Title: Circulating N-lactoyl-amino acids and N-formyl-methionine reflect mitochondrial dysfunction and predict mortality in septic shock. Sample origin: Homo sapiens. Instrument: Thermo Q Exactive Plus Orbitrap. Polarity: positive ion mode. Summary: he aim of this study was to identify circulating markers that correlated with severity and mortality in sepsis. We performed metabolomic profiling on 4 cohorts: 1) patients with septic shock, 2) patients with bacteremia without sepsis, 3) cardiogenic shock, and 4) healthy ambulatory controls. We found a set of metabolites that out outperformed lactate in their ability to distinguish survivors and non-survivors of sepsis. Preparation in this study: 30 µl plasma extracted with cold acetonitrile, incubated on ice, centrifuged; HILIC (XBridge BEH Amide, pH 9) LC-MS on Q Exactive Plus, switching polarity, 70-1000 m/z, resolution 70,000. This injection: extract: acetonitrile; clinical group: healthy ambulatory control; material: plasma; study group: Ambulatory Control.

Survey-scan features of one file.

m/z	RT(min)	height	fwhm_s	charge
160.901	5.40	1.8e6	5	-
181.037	5.40	1.5e6	5	-
156.042	5.42	1.8e6	7	-
137.944	5.44	6.2e6	10	1
96.928	5.44	4.3e6	6	-
94.930	5.46	3.0e7	12	-
274.852	5.46	2.2e6	17	-
334.874	5.46	2.1e6	15	1
316.920	5.46	1.9e6	12	1
136.936	5.46	1.8e6	14	-
218.943	5.46	1.6e6	16	-
234.917	5.48	1.3e8	15	1
332.894	5.48	1.1e8	12	1
430.871	5.48	2.1e7	10	1
528.848	5.48	1.7e7	9	1
178.873	5.48	1.6e7	17	-
290.884	5.48	1.4e7	15	1
626.825	5.48	1.2e7	7	1
372.829	5.48	8.1e6	15	1
470.806	5.48	3.6e6	15	1
336.890	5.48	3.4e6	12	1
724.802	5.48	3.3e6	7	1
192.907	5.48	3.1e6	15	-
666.760	5.48	2.9e6	8	1
238.913	5.48	2.3e6	14	-
764.737	5.48	1.9e6	8	1
568.783	5.48	1.7e6	15	1
530.827	5.48	1.6e6	15	1
628.803	5.48	1.5e6	14	1
822.779	5.48	1.3e6	7	1
486.837	5.48	1.3e6	13	1
862.715	5.48	1.3e6	7	1
630.823	5.48	1.2e6	7	1
180.871	5.48	1.2e6	19	-
136.940	5.50	2.8e8	15	-
138.938	5.50	4.3e7	15	1
119.925	5.50	2.7e6	9	-
434.867	5.50	1.2e6	10	-
168.977	5.53	6.0e7	5	-
165.967	5.53	3.5e7	5	1
93.065	5.53	1.7e7	5	-
364.931	5.53	1.4e7	5	1
266.954	5.53	1.2e7	5	1
170.975	5.53	9.0e6	5	-
90.055	5.53	8.7e6	5	1
361.921	5.53	8.5e6	5	1
263.944	5.53	6.8e6	5	1
96.928	5.53	5.1e6	7	-
462.908	5.53	3.6e6	5	1
560.885	5.53	3.5e6	6	1
658.862	5.53	3.3e6	6	1
295.980	5.53	2.3e6	5	-
459.898	5.53	2.3e6	5	1
298.990	5.53	2.2e6	5	-
322.920	5.53	2.1e6	5	-
393.957	5.53	2.0e6	5	-
557.875	5.53	1.9e6	6	1
396.967	5.53	1.8e6	5	-
655.851	5.53	1.8e6	6	-
687.888	5.53	1.5e6	5	-
319.910	5.53	1.2e6	5	-
404.866	5.53	1.2e6	6	-
135.096	5.55	3.9e6	3	-
170.033	5.57	1.5e7	5	1
132.077	5.57	1.1e7	6	1
207.989	5.57	9.3e6	5	1
173.052	5.57	6.3e6	5	-
137.944	5.57	5.9e6	13	-
211.007	5.57	3.7e6	5	-
305.965	5.57	1.8e6	5	-
176.875	5.61	7.5e7	19	-
209.125	5.63	1.9e8	6	1
94.930	5.63	3.3e7	7	-
307.102	5.63	6.1e6	5	1
96.928	5.63	5.5e6	7	-
114.032	5.63	4.1e6	6	-
298.045	5.63	2.7e6	5	1
405.079	5.63	2.5e6	5	-
208.119	5.63	1.7e6	6	-
396.022	5.63	1.5e6	5	-
330.819	5.63	1.4e6	19	-
76.076	5.63	1.3e6	8	-
503.056	5.63	1.2e6	5	-
200.068	5.65	1.3e8	7	1
140.995	5.65	1.0e7	7	1
370.230	5.65	8.6e6	5	-
195.977	5.65	6.5e6	6	1
379.286	5.65	5.9e6	5	1
361.173	5.65	3.4e6	5	-
203.087	5.65	2.7e6	6	1
102.055	5.65	1.7e6	3	-
120.066	5.67	1.0e7	6	1
341.331	5.67	1.4e6	5	-
171.169	5.69	1.8e8	6	1
162.113	5.69	1.7e8	6	1
165.131	5.69	3.4e6	6	-
332.274	5.69	3.1e6	5	-
317.056	5.69	1.9e6	5	-
170.163	5.69	1.8e6	6	-
323.218	5.69	1.3e6	4	-
153.159	5.71	4.1e7	5	-
160.902	5.71	1.6e7	3	-
218.943	5.71	7.8e6	3	-
129.066	5.71	6.8e6	5	-
220.941	5.71	1.2e6	3	-
144.928	5.73	2.4e7	3	-
191.114	5.73	2.0e7	5	1
120.966	5.73	1.6e7	6	-
300.946	5.73	6.2e6	3	-
78.956	5.73	3.5e6	5	-
382.949	5.73	2.4e6	5	-
266.923	5.73	2.0e6	3	-
146.926	5.73	1.7e6	3	-
173.030	5.73	1.4e6	3	-
284.972	5.75	4.3e7	8	1
202.969	5.75	2.2e7	7	1
366.975	5.75	1.5e7	8	1
193.151	5.75	8.4e6	9	1
242.962	5.75	7.6e6	6	-
184.095	5.75	7.6e6	10	1
308.934	5.75	6.3e6	7	-
175.140	5.75	3.9e6	5	-
164.029	5.75	3.0e6	6	-
275.154	5.75	2.1e6	9	1
554.943	5.75	1.9e6	7	-
137.029	5.75	1.8e6	6	-
244.006	5.75	1.8e6	5	-
202.006	5.75	1.7e6	5	-
241.999	5.75	1.7e6	5	-
134.019	5.75	1.4e6	6	-
636.946	5.75	1.3e6	8	-
291.128	5.75	1.2e6	5	-
122.010	5.77	1.4e7	5	-
120.003	5.77	1.3e7	5	1
448.978	5.77	9.5e6	8	1
286.016	5.77	8.3e6	5	1
284.009	5.77	8.0e6	5	1
530.982	5.77	5.7e6	7	1
448.015	5.77	2.9e6	5	-
612.984	5.77	2.7e6	8	1
269.012	5.77	2.5e6	13	-
450.022	5.77	2.3e6	6	-
532.025	5.77	2.2e6	5	-
368.019	5.77	2.1e6	6	-
530.018	5.77	2.0e6	5	-
366.012	5.77	2.0e6	5	-
204.013	5.77	2.0e6	5	-
309.977	5.77	1.8e6	5	-
187.003	5.77	1.6e6	20	-
694.987	5.77	1.5e6	8	1
307.971	5.77	1.5e6	5	-
266.097	5.77	1.5e6	8	-
546.956	5.77	1.4e6	7	-
612.021	5.77	1.2e6	6	-
146.019	5.79	1.4e7	33	1
485.987	5.79	2.6e6	17	-
575.977	5.79	1.4e6	8	-
761.017	5.81	1.4e7	15	1
649.993	5.81	3.9e6	17	2
568.491	5.81	2.3e6	15	-
527.490	5.81	2.0e6	20	2
609.493	5.81	1.4e6	17	2
813.999	5.81	1.2e6	16	1
268.999	5.82	5.0e8	33	1
104.992	5.82	3.9e8	33	1
186.996	5.82	2.7e8	33	-
351.002	5.82	1.4e8	21	1
433.005	5.82	1.1e8	20	-
515.008	5.82	7.0e7	20	1
597.011	5.82	3.7e7	17	1
679.014	5.82	2.2e7	16	1
843.020	5.82	8.3e6	14	1
526.988	5.82	7.7e6	18	1
567.990	5.82	7.6e6	18	1
866.981	5.82	5.2e6	17	1
608.991	5.82	5.0e6	17	1
925.023	5.82	3.7e6	15	1
690.994	5.82	3.3e6	13	1
948.984	5.82	3.0e6	15	-
254.983	5.82	2.9e6	21	-
435.009	5.82	2.8e6	20	1
731.996	5.82	2.7e6	9	1
855.001	5.82	1.5e6	7	-
896.003	5.82	1.2e6	8	-
638.012	5.82	1.2e6	9	-
772.997	5.84	2.7e6	10	1
189.000	5.84	2.4e6	33	-
743.976	5.84	2.2e6	20	-
825.980	5.84	1.5e6	10	-
105.996	5.88	8.5e6	9	-
191.040	5.90	4.3e7	6	1
169.058	5.90	2.7e7	6	1
147.076	5.90	1.7e7	5	1
355.046	5.90	1.4e7	6	1
273.043	5.90	1.3e7	5	1
130.050	5.90	1.1e7	6	-
437.049	5.90	7.6e6	6	1
519.053	5.90	6.7e6	5	1
601.056	5.90	5.6e6	5	1
295.025	5.90	3.7e6	5	-
213.022	5.90	2.8e6	6	-
151.048	5.90	2.7e6	5	-
379.008	5.90	2.7e6	5	-
683.059	5.90	2.5e6	6	1
461.011	5.90	2.4e6	5	-
625.017	5.90	1.8e6	5	-
570.012	5.90	1.7e6	5	-
84.044	5.90	1.7e6	6	-
152.032	5.90	1.6e6	6	-
765.062	5.90	1.6e6	5	-
611.014	5.90	1.4e6	6	-
207.014	5.90	1.3e6	7	-
581.992	5.90	1.3e6	5	-
707.020	5.90	1.3e6	5	-
543.014	5.90	1.3e6	6	-
529.011	5.90	1.2e6	6	-
200.041	5.94	2.7e6	8	-
156.077	5.94	2.4e6	10	-
178.059	5.96	2.4e6	9	-
153.024	5.98	8.9e6	6	-
150.014	5.98	7.2e6	6	-
317.030	5.98	3.2e6	6	-
314.020	5.98	2.8e6	6	-
104.989	5.98	2.5e6	14	-
235.027	5.98	2.0e6	6	-
109.060	5.98	1.6e6	6	-
232.017	5.98	1.5e6	6	-
104.996	6.00	4.6e6	32	-
177.025	6.00	3.2e6	7	-
128.958	6.00	1.3e6	23	-
104.107	6.02	1.0e7	6	-
280.092	6.02	6.0e6	5	-
146.118	6.02	3.9e6	6	1
362.095	6.02	2.9e6	5	-
296.066	6.02	1.6e6	6	-
168.100	6.02	1.3e6	6	-
261.046	6.05	2.2e6	5	-
239.064	6.05	1.7e6	5	-
217.082	6.05	1.5e6	5	-
170.092	6.09	4.2e6	6	1
192.024	6.09	2.8e6	6	-
214.006	6.09	2.3e6	6	-
148.060	6.09	1.5e6	6	-
198.085	6.11	3.8e6	5	-
220.067	6.11	3.6e6	5	-
214.056	6.11	2.0e6	6	-
168.946	6.11	1.7e6	14	-
302.070	6.11	1.7e6	5	-
384.073	6.11	1.5e6	5	-
176.103	6.11	1.5e6	5	-
296.009	6.11	1.4e6	6	-
128.954	6.13	1.5e8	34	-
160.133	6.13	4.7e6	6	-
398.924	6.13	4.2e6	24	-
144.985	6.15	4.5e6	30	-
104.996	6.15	3.3e6	20	-
468.946	6.15	2.6e6	21	-
376.942	6.15	2.5e6	33	1
270.978	6.15	1.3e6	32	-
632.952	6.17	3.0e6	22	1
496.958	6.19	4.1e6	30	-
104.989	6.19	2.7e6	9	-
685.935	6.19	1.6e6	23	-
292.960	6.21	6.5e7	33	1
226.988	6.21	6.3e7	33	1
374.963	6.21	3.6e7	32	1
456.966	6.21	2.6e7	11	1
620.972	6.21	2.2e7	9	1
434.008	6.21	1.2e7	9	-
187.999	6.21	1.2e7	33	-
516.011	6.21	9.1e6	9	1
332.952	6.21	7.4e6	33	-
271.003	6.21	6.0e6	33	1
562.930	6.21	4.7e6	21	-
661.973	6.21	4.1e6	8	1
268.987	6.21	3.8e6	33	-
268.984	6.21	3.8e6	33	-
516.987	6.21	3.8e6	11	1
509.948	6.21	3.7e6	13	1
550.949	6.21	3.6e6	22	-
591.951	6.21	3.3e6	10	1
714.955	6.21	2.6e6	9	1
458.945	6.21	2.3e6	31	-
540.948	6.21	2.2e6	24	1
186.988	6.21	2.1e6	32	-
578.961	6.21	2.1e6	31	-
796.959	6.21	2.1e6	8	1
472.997	6.21	2.0e6	32	1
390.994	6.21	2.0e6	33	-
186.989	6.21	2.0e6	11	-
622.951	6.21	2.0e6	22	1
772.997	6.21	1.9e6	8	-
129.957	6.21	1.7e6	33	-
603.931	6.21	1.6e6	20	1
650.495	6.21	1.6e6	7	-
269.018	6.21	1.3e6	32	-
704.954	6.21	1.2e6	13	-
720.015	6.21	1.2e6	7	-
597.011	6.23	3.9e7	9	1
538.969	6.23	3.2e7	10	1
679.014	6.23	2.3e7	8	1
702.975	6.23	1.6e7	9	1
761.017	6.23	1.3e7	8	1
784.978	6.23	1.2e7	9	1
526.988	6.23	9.9e6	8	1
567.990	6.23	9.7e6	8	1
843.020	6.23	8.5e6	8	1
497.967	6.23	7.2e6	9	1
608.991	6.23	6.9e6	7	1
579.970	6.23	6.7e6	9	1
866.981	6.23	6.3e6	8	-
644.933	6.23	5.3e6	20	1
649.993	6.23	5.1e6	7	1
726.936	6.23	4.2e6	21	1
485.987	6.23	4.1e6	6	1
690.994	6.23	3.9e6	8	1
925.023	6.23	3.8e6	8	1
731.996	6.23	3.2e6	8	-
948.984	6.23	3.2e6	8	1
743.976	6.23	3.2e6	8	1
808.939	6.23	3.0e6	22	1
673.954	6.23	2.6e6	10	1
568.491	6.23	2.6e6	8	2
755.957	6.23	2.4e6	9	1
527.490	6.23	2.2e6	8	2
539.471	6.23	2.2e6	9	-
580.472	6.23	2.1e6	8	-
890.942	6.23	2.1e6	10	-
106.997	6.23	2.1e6	33	-
825.980	6.23	1.8e6	8	2
498.469	6.23	1.8e6	9	-
837.960	6.23	1.8e6	8	1
621.474	6.23	1.7e6	9	-
813.999	6.23	1.5e6	7	-
878.961	6.23	1.5e6	8	-
703.476	6.23	1.4e6	8	-
609.493	6.23	1.4e6	8	2
662.475	6.23	1.4e6	9	2
767.938	6.23	1.3e6	20	-
691.496	6.23	1.2e6	7	2
907.982	6.23	1.2e6	8	2
480.927	6.25	5.3e6	23	1
414.955	6.25	3.2e6	29	1
104.989	6.25	2.4e6	6	-
521.928	6.25	1.8e6	21	-
832.900	6.25	1.2e6	21	-
250.949	6.26	1.5e7	30	-
316.921	6.26	4.9e6	21	1
210.957	6.26	4.1e6	25	-
697.915	6.26	1.3e6	18	-
234.918	6.28	5.8e6	5	-
168.946	6.28	4.2e6	5	-
274.910	6.28	2.3e6	5	-
178.059	6.30	6.2e6	12	1
203.053	6.30	4.0e6	5	1
421.006	6.30	2.1e6	6	1
105.996	6.30	1.9e6	8	-
464.996	6.30	1.4e6	6	1
315.068	6.32	8.9e7	6	1
337.049	6.32	4.5e7	5	1
170.093	6.32	2.7e7	11	1
359.031	6.32	2.1e7	5	1
381.013	6.32	7.2e6	5	1
169.058	6.32	3.3e6	6	-
198.085	6.32	2.7e6	6	-
651.109	6.32	2.2e6	4	1
293.098	6.32	2.1e6	6	1
629.127	6.32	2.0e6	4	1
365.105	6.32	2.0e6	5	-
673.091	6.32	1.6e6	4	1
176.103	6.32	1.5e6	6	1
443.014	6.32	1.4e6	6	1
156.077	6.36	2.5e7	22	1
377.146	6.36	7.5e6	6	-
393.120	6.36	1.7e6	13	-
110.071	6.38	3.7e6	22	-
372.190	6.46	1.2e6	12	-
298.053	6.52	1.2e6	9	1
235.093	6.54	1.6e7	4	1
293.098	6.54	1.3e7	4	1
276.119	6.54	5.0e6	5	1
142.939	6.54	3.1e6	6	-
164.921	6.54	1.8e6	5	-
249.108	6.54	1.8e6	5	1
147.077	6.56	6.4e6	9	1
229.119	6.56	4.4e6	5	1
130.050	6.56	4.2e6	7	1
118.086	6.56	1.5e6	17	1
262.888	6.56	1.4e6	6	-
131.082	6.65	1.6e6	5	-
159.076	6.65	1.2e6	12	-
189.087	6.67	1.3e7	10	1
235.092	6.67	9.2e6	17	1
187.071	6.67	4.1e6	5	1
129.066	6.67	1.5e6	9	-
114.055	6.67	1.2e6	3	-
915.226	6.69	2.5e6	6	1
351.151	6.69	1.7e6	8	1
88.039	6.69	1.5e6	5	-
293.098	6.70	1.5e9	7	1
